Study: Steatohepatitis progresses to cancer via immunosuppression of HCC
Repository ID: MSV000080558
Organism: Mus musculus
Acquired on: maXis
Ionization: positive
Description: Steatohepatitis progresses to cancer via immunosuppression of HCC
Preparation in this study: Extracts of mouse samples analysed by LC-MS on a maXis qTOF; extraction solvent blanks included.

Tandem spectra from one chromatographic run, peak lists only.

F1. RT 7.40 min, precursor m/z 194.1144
89.056(0.13)
119.954(0.08)
131.000(0.07)
135.046(0.17)
145.099(0.08)
149.967(0.08)
152.994(0.11)
170.978(0.09)
172.971(0.10)
194.117(1.00)

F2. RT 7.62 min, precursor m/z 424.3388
85.029(0.13)
151.147(0.06)
161.128(0.11)
215.173(0.06)
240.094(0.11)
302.177(0.07)
322.956(0.08)
326.767(0.07)
335.187(0.07)
424.344(1.00)

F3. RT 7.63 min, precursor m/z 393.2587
109.101(0.07)
122.026(0.14)
134.981(0.06)
135.117(0.06)
149.136(0.08)
163.141(0.06)
203.100(0.06)
345.059(0.06)
349.933(0.09)
393.261(1.00)

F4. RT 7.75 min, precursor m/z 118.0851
76.932(0.11)
112.526(0.10)
118.085(1.00)

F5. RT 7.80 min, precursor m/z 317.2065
102.094(0.17)
159.017(0.14)
182.989(0.12)
185.086(0.13)
205.027(0.11)
215.137(0.14)
249.858(0.12)
272.255(0.15)
315.314(0.12)
317.203(1.00)

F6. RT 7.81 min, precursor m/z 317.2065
114.950(0.10)
148.121(0.11)
184.070(0.10)
257.145(0.13)
274.904(0.12)
285.132(0.12)
298.304(0.16)
315.304(0.17)
315.664(0.13)
317.205(1.00)

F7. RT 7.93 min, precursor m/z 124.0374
88.024(0.10)
102.951(0.06)
114.023(0.08)
116.971(0.04)
124.039(1.00)

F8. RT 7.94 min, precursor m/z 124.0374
84.963(0.08)
99.947(0.18)
100.022(0.13)
115.966(0.11)
124.038(1.00)

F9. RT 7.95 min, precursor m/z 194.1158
80.948(0.05)
109.929(0.08)
122.013(0.08)
131.928(0.06)
135.036(0.13)
143.976(0.07)
154.967(0.15)
173.989(0.06)
178.854(0.06)
194.115(1.00)

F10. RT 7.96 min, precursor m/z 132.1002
86.096(1.00)
90.895(0.16)
90.969(0.04)
97.006(0.09)
112.018(0.07)
113.960(0.10)
120.014(0.06)
121.027(0.08)
122.018(0.07)
132.100(0.97)

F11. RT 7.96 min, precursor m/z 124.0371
113.960(0.18)
116.071(0.08)
116.970(0.10)
124.037(1.00)

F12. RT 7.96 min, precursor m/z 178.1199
118.919(0.03)
119.052(0.05)
119.982(0.05)
130.995(0.08)
135.924(0.11)
149.009(0.04)
161.092(0.05)
178.120(1.00)

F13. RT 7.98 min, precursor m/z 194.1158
93.020(0.11)
135.043(0.24)
149.012(0.08)
150.989(0.08)
151.976(0.12)
155.015(0.07)
171.975(0.09)
179.076(0.14)
181.025(0.11)
194.115(1.00)

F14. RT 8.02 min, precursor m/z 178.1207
117.960(0.05)
125.987(0.11)
130.998(0.07)
135.947(0.07)
149.015(0.08)
153.942(0.08)
159.004(0.08)
164.006(0.09)
175.109(0.09)
178.120(1.00)

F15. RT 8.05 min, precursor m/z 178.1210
119.047(0.13)
131.002(0.10)
134.994(0.06)
135.925(0.12)
136.924(0.08)
149.009(0.14)
153.958(0.08)
165.974(0.07)
175.094(0.07)
178.118(1.00)

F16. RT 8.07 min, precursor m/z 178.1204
112.910(0.10)
119.047(0.47)
131.002(0.11)
135.922(0.13)
137.918(0.09)
141.949(0.11)
149.009(0.10)
163.085(0.08)
171.949(0.09)
178.121(1.00)

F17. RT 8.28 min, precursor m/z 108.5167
87.002(0.56)
96.011(1.00)
97.947(0.27)
98.013(0.70)
99.011(0.28)

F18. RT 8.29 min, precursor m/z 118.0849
76.934(0.05)
94.946(0.09)
108.016(0.06)
118.084(1.00)

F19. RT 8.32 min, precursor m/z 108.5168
77.999(0.06)
86.510(0.07)
87.004(0.09)
89.506(0.10)
97.516(0.27)
98.511(1.00)

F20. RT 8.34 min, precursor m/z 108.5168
87.006(0.84)
90.947(0.41)
94.022(0.58)
95.013(0.29)
96.008(0.46)
98.015(0.91)
105.029(1.00)

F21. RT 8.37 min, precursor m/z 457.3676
147.114(0.18)
163.146(0.20)
173.129(0.17)
187.148(0.15)
191.180(0.15)
203.173(0.24)
221.193(0.15)
421.339(0.18)
455.346(0.23)
457.361(1.00)

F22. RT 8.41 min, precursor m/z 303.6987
85.099(0.12)
136.930(0.28)
176.953(0.09)
215.180(0.09)
251.163(0.10)
259.882(0.10)
260.180(0.19)
291.171(0.13)
292.189(1.00)
292.695(0.23)

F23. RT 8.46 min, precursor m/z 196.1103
95.084(0.37)
121.104(0.34)
131.002(1.00)
133.097(0.23)
135.043(0.25)
149.011(0.72)
155.972(0.19)
167.022(0.74)
172.975(0.25)
196.108(0.71)

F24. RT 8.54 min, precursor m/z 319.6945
139.985(1.00)
154.989(0.74)
175.143(0.30)
176.151(0.47)
206.165(0.34)
219.173(0.30)
234.196(0.66)
235.201(0.35)
298.183(0.38)
309.189(0.31)

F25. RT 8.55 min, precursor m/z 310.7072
231.154(0.14)
240.161(0.57)
249.166(0.29)
287.689(0.11)
297.203(0.09)
299.198(1.00)
299.699(0.71)
300.200(0.09)
308.205(0.11)
308.702(0.11)

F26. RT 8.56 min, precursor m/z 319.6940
113.961(0.19)
116.968(0.23)
135.115(0.21)
139.987(1.00)
141.979(0.20)
154.986(0.63)
161.134(0.16)
175.147(0.21)
176.155(0.27)
234.197(0.58)

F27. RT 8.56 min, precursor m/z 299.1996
97.992(0.22)
113.962(0.21)
132.096(0.16)
135.115(0.21)
189.164(0.17)
230.142(0.21)
235.204(0.17)
240.168(0.23)
258.165(0.23)
299.203(1.00)

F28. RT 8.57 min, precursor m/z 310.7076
97.991(0.13)
231.156(0.27)
240.160(0.23)
249.168(0.16)
287.693(0.14)
288.190(0.18)
299.199(1.00)
299.700(0.48)
308.205(0.23)
308.705(0.17)

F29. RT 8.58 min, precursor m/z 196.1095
86.974(0.10)
93.070(0.11)
107.077(0.10)
131.006(0.16)
135.114(0.18)
149.118(0.16)
167.017(0.19)
188.144(0.11)
194.116(0.09)
196.110(1.00)

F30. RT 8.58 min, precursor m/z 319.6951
113.962(1.00)
139.985(0.70)
140.989(0.34)
141.983(0.55)
154.988(0.58)
176.151(0.44)
201.164(0.29)
219.171(0.25)
234.195(0.72)
309.191(0.50)

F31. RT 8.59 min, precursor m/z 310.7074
121.102(0.08)
231.155(0.11)
240.160(0.49)
249.168(0.12)
288.191(0.10)
299.199(1.00)
299.701(0.54)
300.205(0.08)
308.208(0.25)
308.704(0.24)

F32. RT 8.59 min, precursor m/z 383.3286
163.144(0.30)
175.146(0.32)
215.180(0.40)
233.191(0.21)
234.140(0.18)
254.143(0.24)
333.047(0.28)
343.076(0.18)
365.323(0.24)
383.328(1.00)

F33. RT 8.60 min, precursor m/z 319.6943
116.972(0.40)
139.986(1.00)
141.130(0.17)
141.982(0.35)
147.114(0.17)
154.987(0.48)
219.172(0.24)
234.201(0.36)
251.910(0.19)
309.197(0.28)

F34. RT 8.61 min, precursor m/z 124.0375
81.052(0.07)
96.044(0.04)
97.989(0.05)
113.961(0.10)
116.970(0.07)
124.038(1.00)

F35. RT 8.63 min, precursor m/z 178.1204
74.933(0.06)
119.047(0.13)
130.981(0.08)
137.965(0.07)
153.932(0.12)
155.073(0.08)
159.944(0.06)
178.120(1.00)

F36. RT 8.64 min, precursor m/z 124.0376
84.045(0.12)
101.936(0.12)
113.962(0.06)
115.964(0.19)
116.967(0.11)
124.036(1.00)

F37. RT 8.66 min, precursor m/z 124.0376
80.048(0.06)
109.944(0.08)
124.036(1.00)

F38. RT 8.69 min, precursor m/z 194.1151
120.084(0.10)
130.016(0.10)
133.018(0.10)
135.044(0.31)
153.112(0.08)
154.963(0.08)
168.980(0.10)
171.967(0.10)
178.984(0.09)
194.117(1.00)

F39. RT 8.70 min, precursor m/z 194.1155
81.071(0.12)
130.999(0.19)
135.028(0.09)
135.044(0.25)
136.046(0.13)
148.995(0.08)
149.009(0.10)
154.974(0.13)
172.975(0.11)
194.112(1.00)

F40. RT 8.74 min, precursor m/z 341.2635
163.071(0.07)
230.923(0.09)
240.230(0.09)
252.909(0.08)
266.945(0.09)
282.265(0.09)
282.878(0.08)
292.925(0.08)
292.959(0.08)
341.267(1.00)

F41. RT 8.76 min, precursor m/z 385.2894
103.051(0.06)
132.007(0.07)
153.128(0.08)
199.124(0.08)
203.052(0.10)
234.136(0.07)
270.974(0.07)
362.755(0.08)
370.331(0.25)
385.289(1.00)

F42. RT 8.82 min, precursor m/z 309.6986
230.147(0.26)
239.156(0.13)
248.156(0.12)
249.165(0.14)
257.167(0.10)
286.684(0.14)
295.688(0.14)
298.193(1.00)
298.690(0.45)
307.196(0.23)

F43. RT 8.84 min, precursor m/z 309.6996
230.150(0.19)
239.155(0.31)
248.161(0.64)
265.246(0.26)
286.682(0.36)
287.689(0.18)
298.189(1.00)
298.682(0.28)
299.196(0.19)
307.201(0.36)

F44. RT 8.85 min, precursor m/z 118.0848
77.932(0.06)
118.085(1.00)

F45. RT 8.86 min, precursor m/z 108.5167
77.997(0.86)
86.993(0.74)
87.005(0.94)
90.946(0.46)
96.009(1.00)
99.009(0.74)

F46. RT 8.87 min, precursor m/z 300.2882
147.111(0.07)
173.973(0.11)
184.070(0.07)
184.884(0.08)
197.138(0.08)
252.951(0.07)
257.884(0.08)
282.270(0.17)
283.261(0.11)
300.287(1.00)

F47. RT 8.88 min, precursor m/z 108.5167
87.005(0.91)
93.020(0.38)
98.016(1.00)
98.088(0.19)

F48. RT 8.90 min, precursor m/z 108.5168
77.999(0.65)
87.004(0.71)
93.021(0.33)
96.009(1.00)
98.016(0.37)

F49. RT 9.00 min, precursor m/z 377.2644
131.000(0.04)
243.138(0.03)
263.243(0.04)
337.203(0.05)
338.202(0.05)
352.207(0.03)
374.759(0.27)
375.264(0.18)
375.760(0.08)
377.263(1.00)

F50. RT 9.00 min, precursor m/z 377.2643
81.070(0.01)
130.998(0.01)
319.191(0.01)
337.200(0.03)
338.203(0.02)
341.201(0.01)
374.759(0.14)
375.261(0.08)
375.762(0.03)
377.264(1.00)

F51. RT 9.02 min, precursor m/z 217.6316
81.070(0.13)
82.980(0.05)
93.067(0.06)
121.100(0.06)
123.115(0.06)
131.001(0.55)
149.009(0.52)
167.018(0.16)
197.117(0.87)
206.123(1.00)

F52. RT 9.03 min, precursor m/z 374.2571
112.027(0.07)
131.000(0.21)
149.012(0.07)
197.118(0.05)
206.123(0.07)
243.142(0.09)
263.235(0.10)
319.191(0.06)
337.203(0.29)
374.257(1.00)

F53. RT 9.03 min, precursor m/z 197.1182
81.070(0.17)
95.084(0.21)
100.085(0.07)
131.000(0.60)
149.011(1.00)
162.135(0.08)
167.021(0.35)
175.149(0.18)
175.982(0.07)
197.120(0.63)

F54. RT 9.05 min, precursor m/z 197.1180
81.069(0.10)
91.057(0.11)
95.084(0.27)
109.106(0.08)
130.999(0.62)
137.132(0.08)
149.010(1.00)
163.146(0.11)
167.022(0.56)
197.119(0.42)

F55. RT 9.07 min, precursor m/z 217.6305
79.054(0.11)
81.069(0.14)
131.001(0.30)
135.923(0.11)
147.113(0.10)
149.010(0.72)
167.018(0.13)
197.115(0.70)
206.122(1.00)
208.188(0.08)

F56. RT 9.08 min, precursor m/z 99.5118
87.004(0.23)
88.005(1.00)
90.005(0.19)
96.009(0.40)
97.008(0.79)
97.027(0.22)
98.009(0.17)

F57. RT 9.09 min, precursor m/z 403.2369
142.876(0.07)
188.107(0.16)
189.109(0.09)
202.119(0.13)
213.111(0.09)
228.136(0.34)
373.190(0.20)
388.208(0.18)
389.225(0.07)
403.239(1.00)

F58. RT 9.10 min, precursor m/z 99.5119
77.998(0.53)
87.005(1.00)
88.003(0.84)
88.021(0.18)
90.946(0.23)
92.949(0.17)
97.008(0.56)
98.005(0.30)

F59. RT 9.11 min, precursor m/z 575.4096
119.088(0.04)
137.091(0.03)
185.023(0.03)
254.928(0.04)
299.106(0.03)
337.204(0.04)
359.952(0.04)
393.200(0.04)
487.135(0.04)
575.416(1.00)

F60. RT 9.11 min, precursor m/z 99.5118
78.000(0.33)
78.999(0.23)
87.005(0.52)
88.005(1.00)
89.005(0.23)
89.020(0.37)
92.945(0.10)
96.009(0.73)
97.009(0.96)

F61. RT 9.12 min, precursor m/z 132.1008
86.098(0.27)
87.099(0.08)
97.006(0.12)
107.973(0.05)
111.020(0.12)
112.020(0.06)
115.961(0.11)
120.025(0.19)
126.965(0.04)
132.099(1.00)

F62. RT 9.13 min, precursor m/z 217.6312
81.069(0.15)
95.085(0.07)
123.116(0.07)
131.000(0.24)
139.111(0.05)
149.014(0.18)
167.021(0.17)
197.118(0.88)
199.113(0.05)
206.122(1.00)

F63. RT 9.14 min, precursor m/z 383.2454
95.085(0.16)
107.083(0.28)
139.147(0.20)
245.223(0.21)
263.236(1.00)
264.240(0.21)
334.167(0.18)
335.166(0.50)
337.266(0.24)
381.279(0.17)

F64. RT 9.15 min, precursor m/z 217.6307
93.070(0.04)
95.085(0.08)
112.989(0.04)
131.000(0.46)
149.010(0.32)
149.131(0.06)
161.128(0.04)
167.020(0.10)
197.118(0.89)
206.123(1.00)

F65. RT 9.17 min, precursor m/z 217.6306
81.070(0.08)
123.116(0.06)
131.000(0.43)
135.115(0.04)
149.010(0.30)
167.019(0.25)
197.120(1.00)
198.138(0.07)
201.016(0.04)
206.122(0.60)

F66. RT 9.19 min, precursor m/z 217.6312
81.069(0.16)
112.913(0.14)
131.002(0.41)
147.118(0.17)
149.009(0.60)
167.018(0.38)
177.840(0.16)
197.117(0.97)
206.125(1.00)
207.107(0.14)

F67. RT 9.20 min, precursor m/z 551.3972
117.959(0.14)
131.006(0.15)
184.070(0.26)
239.045(0.16)
337.200(0.24)
372.248(0.14)
374.261(1.00)
374.759(0.21)
527.992(0.30)
551.396(0.41)

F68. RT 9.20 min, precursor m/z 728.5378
184.066(0.12)
219.147(0.12)
236.948(0.15)
374.257(0.25)
377.265(1.00)
378.269(0.22)
448.137(0.13)
501.557(0.11)
551.916(0.13)
610.146(0.12)

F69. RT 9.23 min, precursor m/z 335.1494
157.012(0.24)
166.999(0.19)
189.000(0.29)
203.016(0.41)
215.017(0.25)
225.040(0.48)
227.059(0.28)
279.084(0.19)
333.152(1.00)
335.148(0.91)

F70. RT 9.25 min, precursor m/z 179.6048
80.057(0.10)
135.116(0.10)
153.092(0.11)
153.975(0.12)
158.082(0.10)
159.095(0.44)
162.973(0.10)
168.070(0.12)
168.099(0.52)
177.100(1.00)

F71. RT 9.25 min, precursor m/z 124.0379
100.026(0.06)
116.970(0.04)
124.037(1.00)

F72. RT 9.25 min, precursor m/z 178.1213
94.901(0.09)
101.095(0.07)
119.048(0.06)
135.115(0.09)
137.964(0.08)
155.935(0.06)
166.952(0.09)
168.097(0.06)
168.938(0.10)
178.120(1.00)

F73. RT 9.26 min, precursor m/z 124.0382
113.961(0.12)
124.038(1.00)

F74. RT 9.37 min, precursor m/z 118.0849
76.933(0.06)
97.021(0.10)
100.115(0.11)
115.960(0.10)
118.085(1.00)

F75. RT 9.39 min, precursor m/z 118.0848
116.974(0.06)
116.992(0.05)
117.023(0.10)
117.958(0.07)
118.066(0.20)
118.085(1.00)

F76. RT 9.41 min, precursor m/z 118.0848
76.933(0.05)
118.085(1.00)

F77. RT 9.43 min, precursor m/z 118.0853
76.933(0.08)
77.936(0.08)
92.948(0.07)
94.942(0.05)
113.990(0.08)
118.084(1.00)

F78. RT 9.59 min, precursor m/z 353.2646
131.000(0.04)
134.996(0.03)
145.102(0.03)
240.127(0.04)
297.182(0.03)
332.236(0.05)
351.261(0.17)
351.690(0.04)
351.763(0.06)
353.263(1.00)

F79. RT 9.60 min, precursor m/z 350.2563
85.103(0.05)
112.028(0.11)
131.000(0.11)
223.048(0.06)
295.194(0.08)
314.192(0.04)
331.212(0.22)
333.875(0.04)
348.259(0.11)
350.256(1.00)

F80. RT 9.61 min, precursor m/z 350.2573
86.104(0.08)
109.103(0.08)
112.030(0.09)
149.013(0.16)
223.044(0.11)
295.190(0.20)
313.202(0.19)
331.213(0.37)
348.263(0.08)
350.259(1.00)

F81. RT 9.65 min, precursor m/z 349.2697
121.103(0.08)
199.004(0.08)
212.137(0.08)
215.034(0.09)
240.148(0.09)
313.204(0.12)
313.264(0.08)
318.382(0.09)
329.246(0.10)
349.267(1.00)

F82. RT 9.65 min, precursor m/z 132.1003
86.097(1.00)
88.013(0.10)
109.017(0.05)
110.011(0.15)
112.028(0.10)
121.965(0.21)
132.101(0.34)

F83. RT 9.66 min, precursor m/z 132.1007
85.110(0.10)
86.098(0.42)
87.103(0.12)
97.010(0.12)
111.022(0.22)
112.013(0.10)
121.965(0.09)
132.098(1.00)

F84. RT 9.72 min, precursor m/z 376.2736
112.027(0.36)
130.999(0.09)
223.046(0.15)
244.150(0.12)
265.249(0.07)
321.206(0.16)
339.219(0.36)
339.292(0.07)
357.230(0.09)
376.272(1.00)

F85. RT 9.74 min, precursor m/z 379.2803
112.029(0.11)
136.060(0.07)
223.044(0.07)
286.896(0.08)
331.162(0.09)
339.213(0.10)
376.777(0.64)
377.233(0.10)
377.273(0.28)
379.280(1.00)

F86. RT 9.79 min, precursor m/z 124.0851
80.049(0.07)
98.994(0.06)
116.980(0.07)
122.094(0.03)
124.087(1.00)

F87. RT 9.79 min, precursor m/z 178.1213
119.051(0.23)
120.052(0.08)
130.999(0.08)
135.924(0.15)
135.987(0.09)
137.929(0.09)
149.010(0.10)
153.936(0.07)
155.961(0.09)
178.120(1.00)

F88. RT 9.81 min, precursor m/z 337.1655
157.017(0.15)
169.015(0.26)
174.989(0.17)
181.054(0.14)
189.003(0.34)
198.997(0.20)
203.018(0.14)
226.047(0.14)
335.150(0.15)
337.165(1.00)

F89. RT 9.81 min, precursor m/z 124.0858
83.064(0.09)
96.044(0.05)
104.037(0.07)
106.997(0.04)
114.037(0.07)
116.972(0.05)
124.085(1.00)

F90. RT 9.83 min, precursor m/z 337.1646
174.989(0.06)
185.013(0.06)
189.006(0.17)
191.001(0.08)
209.081(0.07)
225.045(0.10)
227.036(0.06)
239.050(0.06)
335.141(0.11)
337.162(1.00)

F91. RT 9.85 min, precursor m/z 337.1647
97.102(0.12)
143.010(0.11)
185.009(0.12)
186.986(0.08)
189.004(0.30)
190.995(0.10)
207.142(0.08)
225.039(0.13)
335.221(0.11)
337.164(1.00)

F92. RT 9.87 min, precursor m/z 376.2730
112.026(0.11)
131.003(0.12)
265.249(0.07)
321.214(0.10)
334.172(0.09)
335.162(0.10)
339.219(0.35)
355.271(0.12)
368.814(0.06)
376.272(1.00)

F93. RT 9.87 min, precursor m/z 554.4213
202.019(0.08)
223.046(0.08)
321.210(0.15)
339.214(0.19)
376.273(1.00)
376.769(0.22)
377.273(0.08)
483.123(0.09)
551.360(0.07)
554.425(0.32)

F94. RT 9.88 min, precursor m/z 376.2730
156.994(0.18)
207.135(0.26)
323.770(0.25)
337.164(0.25)
339.226(0.28)
339.285(0.25)
355.269(0.35)
357.235(0.29)
357.298(0.33)
376.273(1.00)

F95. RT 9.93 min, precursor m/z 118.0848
94.941(0.05)
104.019(0.05)
118.084(1.00)

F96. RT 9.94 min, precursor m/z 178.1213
119.047(0.18)
131.006(0.14)
153.932(0.05)
153.965(0.05)
162.099(0.07)
167.024(0.06)
175.993(0.08)
178.120(1.00)

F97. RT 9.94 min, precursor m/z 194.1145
131.001(0.06)
135.043(0.13)
136.042(0.08)
148.968(0.05)
152.083(0.06)
194.117(1.00)

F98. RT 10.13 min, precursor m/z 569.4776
97.099(0.20)
125.100(0.21)
153.126(0.14)
235.202(0.39)
245.225(0.23)
253.217(0.73)
263.235(0.24)
271.226(1.00)
281.246(0.54)
299.255(0.30)

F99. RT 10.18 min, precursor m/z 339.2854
83.084(0.13)
123.078(0.10)
191.119(0.16)
207.212(0.10)
215.074(0.13)
217.117(0.11)
276.008(0.17)
290.967(0.12)
337.088(0.11)
339.285(1.00)

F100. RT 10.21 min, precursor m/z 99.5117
74.936(0.31)
78.997(0.60)
88.004(0.22)
97.010(1.00)
98.006(0.56)

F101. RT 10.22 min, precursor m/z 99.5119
79.989(0.17)
87.004(0.10)
88.001(0.07)
97.008(1.00)
98.007(0.13)

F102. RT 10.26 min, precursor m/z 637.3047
147.115(0.05)
163.015(0.03)
337.023(0.16)
393.085(0.11)
469.120(0.04)
525.181(0.13)
526.185(0.04)
581.242(0.43)
582.246(0.15)
637.305(1.00)

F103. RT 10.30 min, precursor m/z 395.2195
174.988(0.43)
198.998(0.27)
331.173(0.86)
349.186(1.00)
351.185(0.37)
354.284(0.29)
367.135(0.27)
367.199(0.70)
372.202(0.76)
393.293(0.57)

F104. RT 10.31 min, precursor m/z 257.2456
79.055(0.09)
97.100(0.15)
123.121(0.09)
159.136(0.09)
163.147(0.10)
173.076(0.11)
177.145(0.11)
191.163(0.09)
236.067(0.10)
257.244(1.00)

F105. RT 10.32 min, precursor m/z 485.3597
93.074(0.01)
184.073(0.02)
203.141(0.01)
242.854(0.02)
335.005(0.01)
360.651(0.02)
461.118(0.03)
482.374(0.04)
483.394(0.02)
485.358(1.00)

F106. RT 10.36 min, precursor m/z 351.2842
165.126(0.16)
167.022(0.16)
179.144(0.16)
180.150(0.17)
233.960(0.17)
236.926(0.18)
291.157(0.16)
349.167(0.18)
349.280(0.37)
351.282(1.00)

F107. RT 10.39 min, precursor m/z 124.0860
104.017(0.05)
114.950(0.03)
115.964(0.09)
116.960(0.03)
124.085(1.00)

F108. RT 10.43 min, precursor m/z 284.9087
85.104(0.49)
115.960(0.75)
116.969(0.73)
136.016(0.51)
192.879(0.49)
201.905(0.64)
226.057(0.58)
233.898(0.76)
238.880(0.89)
261.886(1.00)

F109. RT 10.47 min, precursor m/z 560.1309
225.059(0.07)
227.037(0.06)
301.066(0.06)
359.244(0.07)
373.099(0.10)
374.092(0.17)
378.293(0.13)
378.784(0.06)
557.957(0.09)
560.132(1.00)

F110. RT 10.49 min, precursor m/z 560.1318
245.161(0.11)
288.019(0.09)
357.074(0.11)
359.247(0.13)
372.103(0.12)
373.078(0.10)
374.106(0.12)
375.097(0.13)
557.352(0.09)
560.134(1.00)

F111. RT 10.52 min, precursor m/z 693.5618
184.072(0.01)
246.959(0.01)
353.261(0.04)
354.285(0.01)
381.300(0.01)
549.485(0.02)
689.391(0.01)
691.486(0.02)
691.604(0.02)
693.562(1.00)

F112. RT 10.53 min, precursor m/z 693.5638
84.080(0.01)
186.126(0.01)
299.260(0.01)
353.265(0.04)
364.294(0.01)
550.347(0.01)
688.899(0.01)
691.448(0.02)
691.541(0.01)
693.565(1.00)

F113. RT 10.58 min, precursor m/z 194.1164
86.093(0.05)
93.069(0.06)
135.043(0.18)
150.988(0.20)
153.066(0.06)
194.114(1.00)

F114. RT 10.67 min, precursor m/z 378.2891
135.001(0.17)
209.071(0.17)
236.989(0.18)
242.081(0.14)
328.182(0.18)
329.814(0.18)
336.689(0.14)
341.237(0.17)
371.239(0.16)
378.288(1.00)

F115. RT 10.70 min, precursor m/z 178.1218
91.054(0.06)
119.050(0.24)
120.048(0.04)
132.048(0.04)
135.926(0.10)
137.923(0.05)
139.984(0.05)
155.976(0.06)
178.120(1.00)

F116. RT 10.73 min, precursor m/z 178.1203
91.054(0.06)
119.049(0.11)
131.000(0.11)
135.925(0.15)
137.099(0.06)
137.923(0.05)
155.934(0.05)
178.120(1.00)

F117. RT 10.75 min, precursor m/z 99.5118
84.000(0.14)
88.001(0.13)
89.000(0.15)
97.009(1.00)
98.002(0.20)

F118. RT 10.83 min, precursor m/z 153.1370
114.900(0.05)
153.135(1.00)
